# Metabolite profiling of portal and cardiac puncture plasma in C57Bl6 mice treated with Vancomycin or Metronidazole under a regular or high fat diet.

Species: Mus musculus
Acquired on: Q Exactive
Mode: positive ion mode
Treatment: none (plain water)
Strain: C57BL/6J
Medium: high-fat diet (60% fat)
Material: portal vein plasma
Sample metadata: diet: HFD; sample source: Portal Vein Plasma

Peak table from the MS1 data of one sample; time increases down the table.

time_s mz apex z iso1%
703 125.986 8.1e5 - -
703 167.012 7.9e5 - -
704 171.148 5.2e5 - -
705 79.021 2.7e6 - -
705 102.127 9.2e5 - -
705 163.132 6.8e5 - -
705 135.101 2.3e5 - -
705 144.981 2.8e5 - -
705 185.127 2.5e5 - -
707 171.148 5.1e5 - -
710 79.021 2.6e6 - -
711 79.021 2.6e6 - -
712 171.148 5.1e5 - -
712 100.075 1.8e5 - -
713 79.021 2.3e6 - -
715 79.021 2.5e6 - -
717 167.012 7.9e5 - -
720 79.021 2.5e6 - -
720 167.012 7.8e5 - -
724 75.100 2.8e5 - -
724 79.021 2.3e6 - -
725 79.021 2.6e6 - -
726 135.101 2.4e5 - -
727 163.132 6.9e5 - -
730 79.021 2.6e6 - -
732 163.132 6.9e5 - -
733 79.021 2.4e6 - -
736 79.021 2.5e6 - -
738 100.075 1.9e5 - -
741 79.021 2.6e6 - -
741 171.148 5.3e5 - -
741 100.075 1.9e5 - -
743 163.132 7.0e5 - -
746 135.101 2.4e5 - -
749 79.021 2.4e6 - -
751 163.132 6.9e5 - -
751 171.148 5.0e5 - -
752 79.021 2.6e6 - -
752 79.021 2.5e6 - -
752 144.981 2.4e5 1 7
757 79.021 2.5e6 - -
760 79.021 2.3e6 - -
761 79.021 2.4e6 - -
761 171.148 5.1e5 - -
766 79.021 2.5e6 - -
766 167.012 7.1e5 - -
769 171.148 4.8e5 - -
769 79.021 2.5e6 - -
772 279.684 1.8e5 2 37
775 79.021 2.1e6 - -
776 167.012 7.1e5 - -
776 171.148 4.8e5 - -
777 79.021 2.3e6 - -
777 163.132 7.0e5 - -
779 79.021 2.1e6 - -
782 79.021 2.2e6 - -
782 125.986 6.8e5 - -
783 79.021 2.4e6 - -
786 79.021 2.4e6 - -
790 163.132 7.2e5 - -
793 125.985 6.9e5 - -
793 171.148 5.1e5 - -
795 79.021 2.2e6 - -
795 118.064 1.9e5 - -
797 79.021 2.3e6 - -
799 79.021 2.3e6 - -
803 167.012 6.6e5 - -
804 167.012 6.7e5 - -
805 79.021 2.1e6 - -
805 79.021 2.2e6 - -
810 167.012 6.8e5 - -
810 79.021 2.0e6 - -
811 171.148 5.2e5 - -
811 79.021 2.2e6 - -
811 102.127 8.2e5 - -
811 143.153 3.0e5 - -
812 126.054 1.9e5 - -
812 125.985 6.8e5 - -
817 167.012 6.7e5 - -
818 125.985 6.6e5 - -
822 79.021 2.1e6 - -
823 100.075 1.9e5 - -
824 79.021 1.9e6 - -
824 171.148 4.9e5 - -
825 79.021 2.1e6 - -
828 129.101 2.4e5 - -
830 79.021 2.2e6 - -
830 129.101 2.7e5 - -
830 100.075 1.9e5 - -
831 125.986 7.2e5 - -
832 171.148 5.0e5 - -
834 171.148 4.9e5 - -
834 79.021 2.0e6 - -
834 182.984 1.2e6 - -
834 167.012 6.8e5 - -
834 144.981 2.4e5 - -
834 163.132 7.2e5 - -
837 75.100 2.8e5 - -
839 159.968 2.7e5 - -
842 79.021 2.0e6 - -
842 171.148 5.0e5 - -
844 79.021 2.0e6 - -
844 75.099 3.2e5 - -
848 79.021 1.9e6 - -
848 163.132 7.0e5 - -
849 79.021 2.0e6 - -
849 167.012 7.4e5 - -
850 135.101 2.6e5 - -
856 79.021 2.0e6 - -
856 163.132 7.1e5 - -
856 100.075 1.9e5 1 7
856 171.148 4.7e5 - -
856 259.146 2.3e5 - -
862 159.968 2.8e5 - -
864 171.148 4.9e5 - -
865 167.012 6.3e5 - -
866 79.021 1.8e6 - -
867 144.981 2.3e5 - -
868 79.021 1.8e6 - -
868 163.132 7.2e5 - -
868 75.099 3.0e5 - -
869 79.021 1.7e6 - -
872 79.021 1.8e6 - -
880 79.021 1.9e6 - -
884 171.148 4.8e5 - -
884 79.021 1.8e6 - -
885 182.984 1.3e6 - -
885 144.981 2.3e5 - -
886 163.132 6.9e5 - -
887 171.148 4.8e5 - -
888 100.075 1.8e5 1 7
889 159.968 2.9e5 - -
890 171.148 4.7e5 - -
890 100.075 1.8e5 - -
891 125.986 7.2e5 - -
892 79.021 1.9e6 - -
892 163.132 7.4e5 - -
892 167.012 7.2e5 - -
892 100.075 1.9e5 - -
898 102.127 8.7e5 - -
898 167.012 6.2e5 - -
900 171.148 4.9e5 - -
903 79.021 1.7e6 - -
907 146.164 5.4e5 - -
907 159.968 2.8e5 - -
909 79.021 1.7e6 - -
909 171.148 4.8e5 - -
909 167.012 6.4e5 - -
912 206.151 2.9e5 1 5
913 79.021 1.7e6 - -
916 75.100 2.6e5 - -
916 125.986 6.8e5 - -
916 163.132 6.8e5 - -
917 171.148 4.9e5 - -
917 100.075 1.9e5 - -
919 79.021 1.6e6 - -
919 100.111 1.9e5 - -
921 167.012 6.5e5 - -
922 79.021 1.6e6 - -
926 171.148 4.7e5 - -
927 79.021 1.6e6 - -
929 75.100 2.7e5 - -
931 79.021 1.6e6 - -
932 135.101 2.4e5 - -
932 171.148 4.7e5 - -
933 100.075 1.8e5 - -
935 102.127 7.1e5 - -
937 159.968 3.0e5 - -
937 79.021 1.5e6 - -
937 143.153 3.3e5 - -
941 79.021 1.6e6 - -
941 125.986 6.9e5 - -
942 167.012 7.0e5 - -
945 163.132 7.1e5 - -
946 163.132 6.7e5 - -
946 167.012 6.1e5 - -
948 167.012 6.2e5 - -
948 171.148 4.6e5 - -
948 135.101 2.2e5 - -
949 102.127 8.1e5 - -
949 171.148 4.7e5 - -
950 79.021 1.6e6 - -
950 135.101 2.4e5 - -
950 167.012 6.4e5 - -
950 79.021 1.5e6 - -
952 79.021 1.5e6 - -
956 79.021 1.5e6 - -
957 143.153 3.1e5 - -
958 79.021 1.5e6 - -
958 167.012 6.7e5 - -
958 125.985 6.4e5 - -
